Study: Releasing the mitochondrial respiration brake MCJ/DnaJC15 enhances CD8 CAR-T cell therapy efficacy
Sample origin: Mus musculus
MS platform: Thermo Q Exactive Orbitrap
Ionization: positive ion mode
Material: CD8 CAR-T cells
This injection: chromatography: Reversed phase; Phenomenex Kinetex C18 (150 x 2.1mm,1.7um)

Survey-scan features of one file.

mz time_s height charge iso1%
632.458 132 7.5e4 - -
542.427 132 5.6e4 - -
300.217 132 5.4e4 - -
266.139 132 3.8e4 - -
782.644 132 5.0e4 - -
349.295 132 4.0e4 - -
154.990 133 5.5e5 - -
371.327 133 4.4e5 1 23
209.190 133 2.9e5 1 19
283.190 133 1.1e5 - -
783.621 133 8.8e4 - -
782.631 133 7.3e4 - -
91.054 133 6.8e4 - -
201.185 133 6.1e4 - -
249.149 133 4.5e4 - -
318.191 133 4.3e4 - -
328.248 133 4.3e4 - -
407.848 133 3.8e4 - -
400.342 133 2.3e5 1 27
212.201 133 1.2e5 - -
588.432 133 8.2e4 1 39
265.118 133 5.7e4 - -
338.254 133 4.1e4 - -
191.143 133 1.7e5 - -
544.406 133 1.4e5 - -
790.577 133 1.0e5 1 69
256.227 133 6.9e4 - -
111.522 133 6.8e4 - -
344.316 133 6.7e4 - -
763.595 133 5.1e4 - -
327.271 133 4.2e4 - -
137.133 133 3.7e4 - -
500.380 133 1.6e5 1 26
217.162 133 1.1e5 - -
251.201 133 6.3e4 - -
410.348 133 5.7e4 - -
808.076 133 5.2e4 - -
249.185 133 4.8e4 - -
254.248 133 4.8e4 - -
250.217 133 3.9e4 - -
224.988 133 3.7e4 - -
456.353 134 2.3e5 1 30
183.080 134 2.0e5 - -
191.179 134 1.1e5 - -
235.133 134 1.0e5 - -
452.358 134 7.3e4 - -
378.212 134 5.5e4 - -
408.332 134 5.5e4 - -
239.128 134 5.0e4 - -
496.385 134 4.6e4 - -
352.321 134 4.5e4 - -
340.357 134 4.3e4 - -
719.579 134 4.0e4 - -
417.282 134 3.8e4 - -
332.280 134 8.9e4 - -
307.248 134 4.1e5 1 16
368.301 134 2.0e5 1 25
288.253 134 1.2e5 - -
252.123 134 8.6e4 - -
74.096 134 1.1e6 - -
352.306 134 5.7e4 - -
180.081 134 5.7e4 - -
195.101 135 2.3e5 - -
329.230 135 2.1e5 1 17
263.222 135 1.7e5 - -
280.248 135 1.3e5 - -
230.211 135 9.8e4 - -
227.201 135 5.6e4 - -
373.256 135 4.9e4 - -
281.175 135 4.4e4 - -
364.306 135 4.2e4 - -
299.258 135 3.0e5 1 25
324.275 135 2.9e5 1 18
170.096 135 2.0e5 1 12
376.306 135 8.0e4 - -
285.203 135 6.8e4 - -
317.269 135 6.0e4 - -
263.237 135 4.2e4 - -
281.247 135 1.8e5 1 22
288.196 135 8.8e4 - -
193.122 135 7.3e4 - -
246.149 135 6.3e4 - -
129.128 135 5.4e4 - -
412.242 135 5.4e4 - -
83.060 136 9.5e5 - -
167.070 136 4.1e5 1 7
113.071 136 3.5e5 - -
99.056 136 1.6e5 - -
90.008 136 1.1e5 - -
700.573 136 7.3e4 - -
99.014 136 7.3e4 - -
151.097 136 5.7e4 - -
111.117 136 4.3e4 - -
209.154 136 1.6e5 - -
199.169 136 8.5e4 - -
146.980 136 3.6e5 - -
244.227 136 2.3e5 1 19
182.009 136 1.1e5 - -
99.014 136 6.7e4 - -
420.764 136 6.2e4 - -
424.363 136 5.0e4 - -
419.250 136 5.8e5 2 34
809.530 136 1.8e5 - -
415.743 136 1.1e5 2 59
111.522 136 1.0e5 - -
327.214 136 7.8e4 - -
822.537 136 6.0e4 2 83
171.138 136 4.4e4 - -
468.390 136 4.0e4 - -
701.576 136 3.8e4 - -
782.483 136 3.7e4 - -
388.342 137 1.2e5 - -
803.024 137 4.4e4 - -
350.305 137 4.4e4 - -
131.974 137 4.3e4 - -
799.038 137 4.0e4 - -
430.748 137 3.9e4 - -
268.264 137 4.2e4 - -
393.330 137 3.9e4 - -
205.017 137 2.2e5 - -
118.528 137 1.5e5 - -
100.510 137 4.6e4 - -
770.032 137 4.2e4 - -
418.748 138 1.1e6 - -
154.990 138 1.0e6 1 4
110.522 138 7.4e5 - -
810.031 138 2.0e5 - -
110.521 138 1.9e5 - -
411.740 138 1.1e5 - -
186.185 138 9.1e4 - -
159.969 138 6.4e4 - -
77.999 138 5.4e4 - -
422.348 138 3.8e4 - -
602.448 138 3.7e4 - -
83.060 138 7.4e5 - -
113.071 138 3.6e5 - -
99.055 138 3.1e5 - -
163.991 138 1.6e5 - -
431.756 138 1.4e5 - -
782.607 138 9.2e4 - -
407.756 138 7.3e4 - -
183.988 138 7.1e4 - -
131.035 138 5.4e4 - -
797.530 138 5.1e4 2 115
257.100 138 3.8e4 - -
90.507 138 1.1e5 - -
349.135 138 8.7e4 - -
180.990 138 8.2e4 - -
558.421 138 6.8e4 - -
354.285 138 6.3e4 - -
426.358 138 5.6e4 - -
109.524 138 5.4e4 - -
115.075 138 4.6e4 - -
368.316 138 4.0e4 - -
130.533 138 3.7e5 - -
514.395 138 1.0e5 - -
99.014 138 8.8e4 - -
280.264 138 5.4e4 - -
331.340 138 3.9e4 - -
198.185 138 3.8e4 - -
196.017 138 3.7e4 - -
182.985 139 1.2e6 - -
109.023 139 4.7e5 - -
146.980 139 4.0e5 - -
470.369 139 1.1e5 1 30
110.519 139 1.1e5 - -
255.232 139 4.6e4 - -
90.009 139 1.5e5 - -
297.242 139 9.0e4 - -
432.258 139 8.5e4 - -
478.330 139 4.7e4 - -
515.367 139 4.3e4 - -
426.343 139 1.5e5 1 25
493.353 139 4.8e4 - -
431.298 139 4.4e4 - -
111.023 139 3.8e4 - -
382.316 140 2.9e5 1 21
330.337 140 1.9e5 - -
387.272 140 1.6e5 - -
365.290 140 5.5e4 - -
179.093 140 5.1e4 - -
138.995 140 5.1e4 - -
319.224 140 4.5e4 - -
811.543 140 3.9e4 - -
546.366 140 3.7e4 - -
209.154 140 2.4e5 1 14
338.290 140 1.9e5 1 20
321.264 140 1.1e5 - -
343.246 140 9.0e4 - -
322.295 140 4.5e4 - -
366.321 140 3.9e4 - -
471.842 140 3.8e4 - -
181.988 140 3.7e4 - -
202.078 140 9.6e5 - -
277.237 140 1.8e5 - -
449.327 140 6.6e4 2 54
243.136 140 5.9e4 - -
284.222 141 2.0e5 1 17
294.264 141 1.7e5 1 15
219.196 141 7.2e4 - -
427.314 141 6.1e4 2 64
471.340 141 4.9e4 - -
98.984 141 4.1e4 - -
744.494 141 3.9e4 2 110
235.169 141 1.7e5 1 13
289.154 141 1.6e5 1 15
299.219 141 1.2e5 1 16
236.222 141 3.9e4 - -
312.230 141 1.9e5 - -
211.109 141 1.2e5 - -
204.138 141 7.5e4 - -
722.479 141 5.2e4 2 76
249.185 141 4.1e4 - -
666.552 141 3.7e4 - -
395.363 141 8.5e4 1 30
286.310 141 4.0e4 - -
277.180 142 5.7e4 - -
296.258 142 4.6e4 - -
700.467 142 4.3e4 2 82
355.225 142 8.9e4 - -
620.438 142 4.0e4 - -
365.136 142 1.2e5 1 20
163.075 142 7.2e4 - -
656.440 142 5.5e4 2 63
343.154 142 5.4e4 - -
704.516 142 5.0e4 1 45
549.416 142 4.2e4 - -
660.490 143 7.0e4 - -
678.453 143 6.5e4 2 53
634.427 143 5.8e4 2 49
532.385 143 1.2e5 1 34
443.277 143 4.7e4 - -
383.204 143 1.1e5 - -
361.222 143 9.7e4 - -
576.411 143 5.5e4 - -
99.014 143 5.2e4 - -
378.249 143 4.4e4 - -
444.309 143 1.0e6 - -
488.358 143 3.2e5 1 32
616.463 143 1.1e5 1 35
493.314 143 1.1e5 1 27
573.441 143 6.7e4 - -
612.414 143 6.2e4 2 53
299.162 143 4.8e4 - -
221.154 143 4.4e4 - -
446.316 143 3.9e4 - -
449.287 144 2.8e5 1 29
306.264 144 7.1e4 - -
590.401 144 5.9e4 2 57
472.340 144 4.4e4 - -
400.306 144 1.0e6 1 23
444.332 144 7.5e5 1 24
405.261 144 5.4e5 1 24
472.363 144 1.1e5 1 26
568.388 144 5.0e4 2 81
406.280 144 4.2e4 - -
83.061 144 6.4e5 - -
356.280 144 5.6e5 1 22
113.071 144 5.2e5 - -
124.087 144 3.6e5 - -
99.056 144 3.5e5 - -
528.411 144 2.2e5 1 32
428.337 144 2.2e5 1 25
572.437 144 1.6e5 - -
384.311 144 1.5e5 1 22
101.071 144 1.5e5 - -
281.295 144 1.5e5 1 25
113.108 144 1.0e5 - -
383.279 144 9.7e4 1 32
300.290 144 6.0e4 - -
146.980 144 5.0e5 - -
445.312 144 2.2e5 - -
282.279 144 1.4e5 1 22
544.387 144 6.0e4 - -
227.128 144 4.2e4 - -
86.953 145 6.4e5 - -
484.385 145 3.1e5 1 24
87.064 145 3.1e5 - -
361.235 145 2.7e5 1 21
546.375 145 6.8e4 2 59
298.238 145 6.4e4 - -
414.358 145 4.6e4 - -
313.199 145 3.8e4 - -
182.985 145 8.2e5 - -
440.358 145 4.0e5 1 21
524.361 145 8.3e4 2 72
489.340 145 5.2e4 - -
242.284 145 4.3e4 - -
149.023 145 6.0e5 1 10
502.348 145 9.3e4 2 64
522.374 145 5.9e4 2 59
83.061 146 9.2e5 - -
99.055 146 7.0e5 - -
113.071 146 6.7e5 - -
124.087 146 6.3e5 - -
205.086 146 2.0e5 1 14
95.061 146 1.0e5 - -
424.363 146 5.4e4 - -
396.332 146 3.7e5 1 22
401.287 146 1.5e5 1 25
500.361 146 5.3e4 2 61
379.305 146 4.0e4 - -
504.826 146 3.7e4 - -
352.306 146 3.5e5 1 21
357.261 146 2.1e5 1 21
335.279 146 1.7e5 - -
480.335 146 1.2e5 2 66
482.813 146 4.3e4 - -
308.280 146 3.7e5 1 19
313.235 146 3.1e5 1 16
400.342 146 2.7e5 1 25
291.253 146 2.7e5 1 17
336.311 146 1.3e5 1 26
456.335 147 9.1e4 2 54
478.348 147 8.4e4 2 46
458.322 147 8.1e4 2 48
380.337 147 7.3e4 - -
269.209 147 6.0e4 - -
460.799 147 5.1e4 2 48
658.474 147 4.4e4 - -
854.584 147 3.9e4 1 62
83.061 147 7.1e5 - -
124.087 147 3.7e5 - -
101.071 147 1.2e5 - -
434.322 147 7.2e4 2 53
614.448 147 5.8e4 - -
810.558 147 8.8e4 1 39
766.532 148 1.3e5 1 58
202.078 148 9.9e5 - -
102.128 148 4.7e5 - -
163.117 148 6.4e4 - -
90.008 148 6.1e4 - -
570.422 148 5.3e4 1 37
526.395 148 5.0e4 1 32
683.474 148 4.6e4 - -
722.506 148 2.2e5 1 43
718.531 148 5.8e4 1 56
85.076 149 1.3e6 - -
83.061 149 9.5e5 - -
99.055 149 6.1e5 - -
113.071 149 6.0e5 1 6
124.087 149 5.7e5 - -
87.092 149 4.0e5 - -
128.118 149 3.2e5 - -
126.103 149 2.6e5 - -
111.092 149 2.4e5 - -
140.082 149 2.2e5 - -
101.071 149 2.0e5 - -
97.076 149 1.9e5 - -
112.087 149 1.7e5 - -
123.079 149 1.3e5 - -
122.071 149 1.2e5 - -
153.113 149 1.1e5 - -
113.108 149 8.7e4 - -
95.061 149 8.3e4 - -
125.071 149 6.6e4 - -
70.065 149 6.4e4 - -
138.103 149 6.1e4 - -
96.068 149 6.1e4 - -
661.461 149 5.9e4 - -
107.061 149 5.5e4 - -
98.072 149 5.3e4 - -
149.082 149 4.5e4 - -
138.066 149 4.3e4 - -
482.369 149 3.9e4 - -
678.479 149 3.3e5 1 39
639.950 149 6.2e4 - -
683.434 149 4.8e4 - -
634.453 149 4.2e5 1 38
674.505 149 7.5e4 1 42
639.408 150 6.9e4 1 42
590.427 150 5.2e5 1 33
102.128 150 5.1e5 - -
630.479 150 1.2e5 1 31
617.435 150 9.3e4 2 57
735.010 150 3.9e4 - -
595.382 150 8.9e4 1 33
639.448 150 6.7e4 1 43
586.453 150 1.5e5 1 34
551.356 150 1.0e5 - -
525.034 150 4.0e4 - -
546.400 151 5.7e5 1 33
595.422 151 1.2e5 2 66
734.509 151 5.3e4 - -
575.886 151 4.6e4 2 65
502.374 151 6.6e5 1 27
83.060 151 3.4e5 - -
542.427 151 2.2e5 1 35
99.056 151 2.2e5 - -
124.087 151 2.1e5 - -
507.330 151 1.8e5 1 30
573.409 151 1.5e5 2 79
426.358 151 8.8e4 1 26
712.495 151 6.1e4 2 83
86.953 151 6.2e5 - -
458.348 151 6.1e5 1 29
498.400 151 3.4e5 1 26
414.321 151 3.3e5 - -
463.303 151 2.8e5 1 27
502.317 151 2.5e5 1 32
